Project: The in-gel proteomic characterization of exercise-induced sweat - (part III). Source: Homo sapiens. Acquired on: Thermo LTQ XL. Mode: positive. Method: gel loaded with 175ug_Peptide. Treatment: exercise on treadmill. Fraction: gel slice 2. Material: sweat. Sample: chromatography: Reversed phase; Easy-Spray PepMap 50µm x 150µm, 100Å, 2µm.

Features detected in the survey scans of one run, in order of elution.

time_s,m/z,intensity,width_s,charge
2266,1080.559,2.3e4,37,-
2266,530.236,1.7e4,47,-
2266,458.985,1.5e4,246,-
2266,1143.596,1.5e4,140,-
2266,648.384,1.5e4,47,-
2266,836.416,1.4e4,66,-
2266,461.023,1.3e4,385,-
2266,474.203,1.2e4,56,-
2266,651.944,6.6e3,56,-
2266,354.958,6.0e3,56,-
2276,413.240,1.8e4,75,-
2276,351.021,5.9e3,85,-
2285,961.451,1.7e4,47,-
2285,358.992,1.1e4,301,-
2294,1521.279,1.5e4,83,-
2313,454.230,5.9e3,102,-
2322,1611.042,2.0e4,46,-
2322,1207.580,1.2e4,64,-
2331,512.198,1.8e4,27,-
2331,1611.379,1.6e4,46,-
2331,1521.445,1.2e4,170,-
2331,488.308,1.1e4,74,-
2340,1571.021,2.0e4,55,-
2340,1729.807,1.8e4,65,2
2340,525.376,1.7e4,27,-
2340,1109.540,1.6e4,122,1
2340,412.293,1.6e4,85,-
2340,1648.277,1.5e4,37,2
2340,449.029,1.2e4,300,-
2340,384.298,1.1e4,95,-
2349,995.497,1.8e4,75,1
2349,360.160,8.0e3,74,-
2359,625.295,1.9e4,29,-
2359,996.465,1.8e4,58,-
2359,538.263,1.0e4,38,-
2368,418.996,7.5e3,58,-
2387,1162.544,1.9e4,39,1
2387,1058.561,1.6e4,48,-
2387,510.292,1.2e4,58,-
2387,1275.070,1.0e4,38,-
2387,603.310,9.4e3,58,-
2397,1521.777,9.6e3,125,-
2397,934.461,8.1e3,76,-
2397,806.402,8.0e3,85,-
2407,1134.476,2.2e4,29,-
2407,361.136,1.9e4,39,-
2407,1464.192,1.8e4,29,-
2407,583.310,1.7e4,96,-
2407,1424.782,1.4e4,96,-
2407,674.799,1.3e4,39,-
2407,402.199,1.2e4,48,-
2436,514.343,2.3e4,48,-
2436,702.314,2.1e4,38,-
2436,944.526,2.0e4,86,-
2436,473.215,2.0e4,38,-
2436,829.489,1.9e4,57,-
2436,1432.557,1.9e4,28,-
2436,447.272,1.8e4,57,-
2436,840.472,1.7e4,48,-
2436,627.427,1.7e4,67,-
2436,644.280,1.6e4,57,-
2436,530.236,1.5e4,67,-
2436,1171.642,1.4e4,87,-
2436,444.210,1.4e4,115,-
2436,450.210,1.3e4,38,-
2436,1517.446,1.3e4,96,-
2436,433.184,1.3e4,76,-
2436,355.308,6.9e3,86,-
2445,1820.535,1.2e4,144,-
2445,426.199,7.5e3,76,-
2455,1194.522,1.1e4,57,-
2455,454.156,9.9e3,180,-
2464,866.427,1.0e4,67,-
2474,393.985,1.2e4,105,-
2474,780.373,9.0e3,47,-
2474,657.891,7.2e3,48,-
2484,1825.330,9.3e3,57,-
2484,437.215,7.2e3,47,-
2493,580.285,1.7e4,76,-
2493,1171.998,1.1e4,199,-
2503,440.215,2.1e4,57,-
2521,355.071,1.6e4,453,-
2531,456.246,1.8e4,57,-
2531,664.342,1.8e4,57,-
2531,427.256,1.7e4,67,-
2531,459.192,1.1e4,76,-
2550,1741.815,2.3e4,48,-
2550,1002.472,2.0e4,29,-
2550,367.235,1.5e4,38,-
2559,1167.247,1.4e4,76,-
2559,412.220,6.2e3,85,-
2569,1559.799,2.0e4,76,1
2569,399.163,1.6e4,57,-
2579,1415.560,1.4e4,38,-
2579,1058.581,6.4e3,47,-
2588,418.996,6.4e3,57,-
2607,393.298,1.0e4,66,-
2616,834.399,1.9e4,76,-
2616,414.219,5.1e3,47,-
2635,1453.744,1.6e4,57,-
2635,1544.821,1.5e4,38,-
2635,425.215,1.1e4,47,-
2644,1457.196,2.1e4,29,-
2644,440.215,2.0e4,57,-
2644,964.473,1.8e4,38,-
2644,454.267,1.8e4,57,-
2644,490.197,1.7e4,38,-
2644,1345.587,1.1e4,57,-
2644,485.236,1.0e4,76,-
2654,528.192,4.7e3,85,-
2673,393.298,1.0e4,66,-
2673,367.144,6.5e3,57,-
2683,1127.835,1.9e4,56,-
2692,658.240,8.1e3,65,-
2711,1571.022,1.5e4,75,-
2711,1153.602,1.2e4,56,-
2789,1281.926,2.1e4,82,-
2807,1135.585,2.2e4,54,-
2807,481.224,1.8e4,83,-
2807,1212.994,1.5e4,55,-
2816,1001.537,2.1e4,55,-
2816,519.220,1.7e4,55,-
2816,674.408,1.6e4,83,-
2826,1104.892,2.3e4,64,-
2835,1334.696,1.6e4,46,-
2844,1102.578,2.1e4,83,-
2844,1396.722,2.1e4,64,-
2853,1114.836,1.6e4,73,-
2863,387.165,1.4e4,64,-
2872,1308.692,2.2e4,63,-
2872,355.307,1.7e4,55,-
2908,1389.222,2.0e4,72,2
2916,1225.395,2.0e4,73,-
2944,1592.318,1.5e4,84,-
2963,1588.648,1.7e4,46,-
2963,1588.432,1.5e4,132,-
2963,1588.874,1.3e4,84,-
2963,355.071,1.2e4,509,-
2972,1587.982,1.1e4,46,-
2981,1584.984,2.0e4,37,-
2981,1584.872,1.8e4,84,-
2990,1587.206,1.5e4,46,-
2990,1585.100,1.4e4,56,-
2990,1641.658,5.5e3,56,-
3000,1590.098,1.6e4,113,-
3000,1591.875,1.3e4,47,-
3000,1587.319,1.2e4,76,-
3000,1171.999,1.0e4,104,-
3009,1475.657,1.4e4,76,-
3009,658.239,1.1e4,104,-
3019,1250.907,9.2e3,47,-
3028,1584.765,1.4e4,65,-
3028,1582.093,1.2e4,257,-
3028,1641.284,1.2e4,66,-
3028,1575.523,1.1e4,57,-
3028,1645.291,7.9e3,95,-
3028,1575.761,7.7e3,75,-
3028,1587.872,7.4e3,48,3
3037,457.241,2.0e4,29,-
3037,1590.210,1.4e4,113,-
3037,1025.540,1.2e4,67,-
3037,1581.762,9.1e3,161,-
3037,1585.879,8.3e3,96,-
3047,1586.651,1.2e4,47,-
3047,1580.539,9.6e3,125,-
3047,1583.428,7.5e3,94,3
3047,1172.499,6.8e3,66,-
3047,1116.985,6.7e3,57,-
3056,1586.316,1.8e4,95,-
3056,1516.947,1.7e4,123,-
3056,1246.432,1.2e4,48,-
3056,1345.584,5.6e3,135,-
3066,552.262,6.8e3,87,-
3076,1581.875,7.3e3,159,-
3076,1079.576,6.9e3,116,-
3086,1570.420,8.3e3,183,-
3086,1779.479,7.7e3,48,-
3086,418.996,6.8e3,270,-
3095,407.167,2.1e4,57,-
3095,1587.099,9.7e3,115,1
3095,1586.874,8.9e3,87,-
3095,528.193,7.2e3,106,-
3095,1693.021,6.3e3,87,-
3095,1568.757,5.7e3,77,-
3095,1688.008,5.0e3,48,-
3105,663.008,1.1e4,77,-
3105,1516.448,9.9e3,125,-
3105,1144.582,5.2e3,67,-
3115,1526.443,1.2e4,87,-
3124,1594.095,6.8e3,67,-
3134,1820.333,1.2e4,105,-
3134,1516.944,1.1e4,58,-
3134,1587.208,8.9e3,86,-
3143,356.070,6.7e3,106,-
3143,1731.736,5.4e3,66,-
3153,1639.716,1.9e4,56,2
3153,1586.321,7.7e3,101,-
3153,1584.877,5.3e3,58,-
3153,1702.002,4.8e3,87,-
3162,1578.537,6.8e3,90,-
3172,1584.762,1.3e4,113,-
3172,358.162,4.8e3,49,-
3182,1517.115,9.2e3,97,-
3182,445.257,8.8e3,33,-
3190,405.264,1.8e4,31,-
3190,1597.885,5.7e3,58,-
3190,1106.979,4.8e3,51,-
3196,351.233,2.0e4,29,-
3196,369.243,1.6e4,49,-
3196,1819.931,1.3e4,62,-
3196,1579.868,1.0e4,70,-
3196,1583.538,8.4e3,49,-
3196,1524.293,7.7e3,71,-
3205,1345.250,8.9e3,30,-
3205,1580.091,7.2e3,100,-
3205,1582.874,4.6e3,49,-
3211,1638.993,1.4e4,10,-
3211,1578.949,6.8e3,50,-
3211,376.900,5.3e3,68,-
3211,666.285,4.1e3,28,-
3213,441.210,1.0e4,14,-
3213,1579.332,8.5e3,58,-
3213,1110.838,7.9e3,86,-
3213,1585.093,5.6e3,53,-
3213,1583.983,3.7e3,24,-
3215,1639.499,6.6e3,22,-
3215,1592.985,3.6e3,48,-
3220,1298.805,5.4e3,28,-
3225,1183.642,1.4e4,25,2
3225,845.450,4.6e3,29,-
3225,842.400,4.0e3,78,-
3230,1314.778,4.8e3,20,-
3232,1570.820,8.4e3,30,-
3232,1592.208,6.0e3,25,-
3235,1820.134,6.3e3,102,-
3236,1584.205,1.0e4,27,-
3236,1590.210,8.8e3,38,-
3236,445.257,6.0e3,53,-
3240,1588.429,7.8e3,29,-
3241,1584.762,1.1e4,36,-
3241,353.231,6.3e3,52,-
3241,1731.740,5.8e3,77,-
3241,1585.647,5.2e3,45,-
3243,1475.280,1.7e4,25,2
3243,379.172,1.7e4,101,-
3243,1516.446,1.2e4,96,-
3243,1475.030,1.2e4,28,2
3243,1157.640,6.9e3,29,-
3243,427.231,6.1e3,28,-
3243,413.215,5.8e3,49,-
3243,1577.538,5.7e3,29,-
3243,1113.786,5.0e3,49,-
3249,1181.026,1.5e4,27,-
3249,1593.616,1.4e4,34,-
3249,1593.820,1.2e4,50,-
3249,1180.625,9.3e3,19,-
3249,1516.279,9.2e3,48,-
3249,785.464,5.6e3,42,-
3249,658.239,5.5e3,27,-
3249,1044.553,4.6e3,39,-
3249,1586.095,4.1e3,24,-
3259,1594.016,1.3e4,37,-
3259,1299.058,8.7e3,60,-
3259,425.231,3.7e3,30,-
3261,1819.733,1.0e4,55,-
3261,1593.214,9.1e3,48,-
3261,1587.207,7.5e3,70,-
3261,1593.415,6.8e3,46,-
3265,1571.022,8.9e3,32,-
3265,1172.501,7.8e3,217,-
3265,1113.583,7.2e3,30,-
3275,353.248,8.6e3,47,-
3275,1306.561,5.3e3,32,-
3275,415.037,3.0e3,61,-
3280,1590.642,4.0e3,34,-
3288,1520.407,9.8e3,32,3
3288,1570.818,5.8e3,39,-
3291,1638.152,5.0e3,27,-
3291,413.267,4.2e3,28,-
3291,360.029,4.0e3,34,-
3291,1585.096,3.7e3,38,-
3296,447.272,7.4e3,50,-
3296,1521.279,5.1e3,39,-
3296,1773.981,4.9e3,32,-
3296,1120.567,3.8e3,25,-
3301,405.264,6.3e3,14,-
3306,1517.114,1.1e4,27,-
3306,1589.988,5.4e3,61,-
3306,407.205,4.7e3,21,-
3307,1590.089,6.9e3,27,-
3307,1576.870,6.5e3,22,-
3307,371.259,4.9e3,20,-
3309,1641.411,6.1e3,39,-
3310,1731.399,5.7e3,21,-
3310,425.230,4.9e3,20,-
3310,1692.812,3.8e3,22,-
3315,1584.762,6.0e3,61,-
3317,1588.098,6.5e3,22,-
3317,1586.655,5.6e3,29,-
3317,1582.986,4.2e3,24,-
3317,1741.407,3.8e3,25,-
3317,682.901,3.5e3,71,-
3321,1578.540,4.8e3,19,-
3325,1690.209,1.0e4,19,-
3325,1588.205,7.9e3,17,-
3325,1732.077,7.0e3,24,-
3326,1345.584,6.7e3,121,-
3327,1166.605,4.7e3,37,-
3329,1516.612,1.5e4,14,-
3329,1299.057,5.1e3,29,-
3331,1579.137,1.1e4,26,-
3331,1585.543,7.8e3,34,-
3331,376.900,6.0e3,45,-
3331,353.248,4.9e3,17,-
3331,1068.525,3.9e3,17,-
3332,1112.785,1.5e4,19,-
3332,1521.945,6.6e3,23,-
3332,445.257,4.2e3,20,-
3336,383.241,8.1e3,31,-
3336,1579.345,5.5e3,19,-
3336,413.267,4.8e3,59,-
3336,1589.546,4.3e3,29,-
3341,609.388,1.9e4,15,-
3341,1515.409,1.7e4,18,3
3341,1647.570,5.3e3,24,-
3341,456.141,4.1e3,20,-
3344,1116.383,1.1e4,22,-
3344,1113.586,7.6e3,45,-
3349,1587.986,7.6e3,26,-
3349,1588.318,5.4e3,26,-
3351,1516.778,2.2e4,11,-
3351,1585.091,6.4e3,26,-
3352,1580.314,6.3e3,35,-
3354,1819.933,6.2e3,22,-
3354,1583.650,5.0e3,11,-
3355,453.989,7.0e3,29,-
3355,1115.782,6.7e3,22,-
3355,1580.650,6.1e3,14,-
3355,580.284,4.3e3,37,-
3359,1688.810,7.7e3,34,-
3359,1578.538,6.0e3,20,1
3359,1583.096,5.7e3,20,-
3359,415.037,3.6e3,55,-
3363,1347.862,1.3e4,24,-
3363,1348.365,9.3e3,26,-
3363,1298.806,6.6e3,40,-
3363,1588.652,6.0e3,23,-
3363,758.417,5.4e3,40,-
3364,657.236,2.1e4,25,-
3364,1516.444,9.8e3,12,2
3364,1348.112,6.9e3,17,-
3364,1741.746,5.0e3,10,-
3367,493.173,1.1e4,12,-
3367,1517.282,7.1e3,39,-
3367,1590.545,5.4e3,16,-
3367,477.208,4.8e3,14,-
3367,1581.537,4.4e3,28,-
3371,429.089,5.0e3,36,-
3374,1068.527,2.8e3,14,-
3384,443.211,1.6e4,26,-
3384,1516.612,1.0e4,24,-
3384,461.222,7.5e3,20,-
3384,449.228,5.2e3,23,-
3384,437.215,4.3e3,75,-
3391,1647.174,6.3e3,45,-
3400,489.217,2.0e4,37,-
3400,387.254,1.9e4,43,-
3400,497.176,1.7e4,39,-
3400,481.248,1.6e4,39,-
3400,577.117,1.5e4,39,-
3400,687.185,1.4e4,32,-
3400,473.226,1.2e4,32,-
3400,509.202,9.9e3,49,-
3409,569.214,2.2e4,32,-
3409,493.200,2.0e4,32,-
3409,511.211,1.3e4,26,-
3409,581.202,1.1e4,42,-
3409,466.204,9.9e3,44,-
3409,486.253,8.9e3,44,-
3409,557.132,8.5e3,44,-
3409,547.232,7.2e3,32,-
3409,427.216,6.8e3,39,-
3426,1306.058,7.5e3,55,-
3434,1570.418,8.0e3,70,-
3438,1517.114,9.6e3,98,-
3438,1201.694,4.6e3,20,-
3443,376.900,3.8e3,20,-
3447,1647.571,1.3e4,20,-
3452,1516.445,1.4e4,41,-
3452,1516.611,1.1e4,54,-
3452,413.267,5.1e3,79,-
3454,393.298,1.1e4,43,-
3454,1172.000,7.7e3,53,-
3454,475.158,6.8e3,19,-
3462,391.210,1.9e4,36,-
3462,1112.783,1.6e4,49,-
3462,1306.560,1.5e4,53,-
3462,1819.735,1.2e4,52,-
3462,1068.526,1.0e4,49,1
3462,365.194,9.2e3,45,-
